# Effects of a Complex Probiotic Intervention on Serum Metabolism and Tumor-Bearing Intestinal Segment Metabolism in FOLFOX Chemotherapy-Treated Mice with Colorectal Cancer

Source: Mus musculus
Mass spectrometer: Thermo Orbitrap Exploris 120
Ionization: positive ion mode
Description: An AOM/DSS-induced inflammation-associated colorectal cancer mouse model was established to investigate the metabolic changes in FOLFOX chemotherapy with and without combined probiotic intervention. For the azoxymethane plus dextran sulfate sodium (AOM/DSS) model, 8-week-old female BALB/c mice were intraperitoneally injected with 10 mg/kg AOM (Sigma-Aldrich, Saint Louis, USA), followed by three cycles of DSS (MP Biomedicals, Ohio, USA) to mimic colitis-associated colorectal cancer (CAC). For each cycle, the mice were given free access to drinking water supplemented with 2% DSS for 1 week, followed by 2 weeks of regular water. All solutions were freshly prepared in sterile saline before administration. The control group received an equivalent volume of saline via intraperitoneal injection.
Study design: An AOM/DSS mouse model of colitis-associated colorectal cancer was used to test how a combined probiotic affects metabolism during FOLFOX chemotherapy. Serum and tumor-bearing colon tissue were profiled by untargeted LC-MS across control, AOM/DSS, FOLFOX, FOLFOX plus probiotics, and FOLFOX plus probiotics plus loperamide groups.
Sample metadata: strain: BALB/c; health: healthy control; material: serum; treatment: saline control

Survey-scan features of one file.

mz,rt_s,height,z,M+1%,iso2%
74.100,10,1.1e5,-,-,-
163.050,12,1.2e5,-,-,-
527.258,13,3.1e5,-,-,-
335.022,14,1.1e6,-,-,-
248.070,15,1.9e6,-,-,-
88.076,15,1.4e6,-,-,-
351.017,15,6.2e5,-,-,-
110.060,15,5.6e5,-,-,-
888.764,15,3.2e6,1,54,-
912.765,15,3.1e6,-,-,-
758.223,15,2.3e6,1,62,-
968.771,15,1.6e6,-,-,-
151.087,15,1.3e6,-,-,-
337.274,16,3.3e6,-,-,-
918.755,16,3.2e6,1,72,-
339.290,16,3.1e6,-,-,-
844.740,16,3.1e6,1,60,-
868.740,16,2.9e6,-,-,-
690.620,16,2.6e6,-,-,-
848.769,16,2.4e6,1,40,-
618.477,16,2.2e6,-,-,-
890.779,16,2.2e6,-,-,-
313.274,16,2.2e6,-,-,-
812.656,16,1.9e6,-,-,-
383.332,16,1.8e6,-,-,-
700.375,16,1.7e6,-,-,-
892.739,16,1.6e6,-,-,-
367.336,16,1.4e6,-,-,-
576.505,16,9.3e5,-,-,-
536.504,17,2.6e6,-,-,-
395.365,17,1.7e6,-,-,-
397.382,17,1.1e6,-,-,-
409.383,17,4.1e5,-,-,-
308.295,17,2.3e6,-,-,-
159.092,17,1.4e6,-,-,-
237.149,17,1.3e6,-,-,-
268.212,18,2.0e6,-,-,-
768.552,19,2.1e6,-,-,-
90.066,19,1.7e6,-,-,-
87.511,19,1.6e6,-,-,-
84.396,19,3.2e6,-,-,-
848.656,19,3.0e6,1,54,-
84.283,19,2.9e6,-,-,-
828.552,19,2.7e6,-,-,-
824.657,19,2.6e6,1,65,-
750.540,19,2.5e6,-,-,-
720.590,19,2.2e6,1,41,-
724.526,19,1.9e6,-,-,-
81.619,19,1.2e6,-,-,-
87.736,19,9.5e5,-,-,-
748.618,19,8.6e5,-,-,-
748.582,19,7.7e5,-,-,-
87.625,20,1.4e6,-,-,-
803.605,20,1.2e6,-,-,-
86.728,20,8.7e5,-,-,-
852.685,20,8.4e5,-,-,-
784.077,20,5.9e5,-,-,-
140.118,20,5.6e5,-,-,-
857.586,20,5.2e5,-,-,-
729.592,21,3.0e6,1,36,-
689.559,21,2.8e6,1,40,-
288.290,21,2.6e6,-,-,-
809.650,21,2.6e6,-,-,-
78.175,21,1.8e6,-,-,-
295.212,21,1.7e6,-,-,-
757.624,21,1.5e6,-,-,-
755.574,21,1.0e6,-,-,-
725.561,21,1.0e6,-,-,-
728.559,21,8.9e5,-,-,-
835.664,21,8.7e5,-,-,-
90.410,21,8.0e5,-,-,-
802.670,21,6.5e5,-,-,-
78.287,21,6.2e5,-,-,-
733.617,21,5.7e5,-,-,-
90.186,21,5.6e5,-,-,-
717.592,21,5.3e5,-,-,-
608.386,21,3.5e5,-,-,-
148.060,21,3.3e5,-,-,-
111.092,21,2.9e5,-,-,-
259.152,21,1.3e6,-,-,-
347.222,21,5.3e5,-,-,-
371.101,21,3.4e5,-,-,-
172.133,22,1.8e6,-,-,-
99.092,22,9.5e5,-,-,-
90.091,22,6.3e5,-,-,-
193.143,22,6.1e5,-,-,-
702.214,22,5.5e5,-,-,-
181.026,22,4.6e5,-,-,-
446.400,22,3.2e5,-,-,-
86.096,23,1.0e6,-,-,-
301.075,23,4.3e5,-,-,-
217.180,23,3.4e5,-,-,-
99.055,23,3.3e5,-,-,-
117.091,23,3.2e5,-,-,-
84.044,23,2.3e5,-,-,-
346.168,23,2.2e6,-,-,-
184.060,23,2.0e6,-,-,-
316.145,23,1.9e6,1,21,-
405.156,23,1.7e6,-,-,-
137.071,23,1.5e6,-,-,-
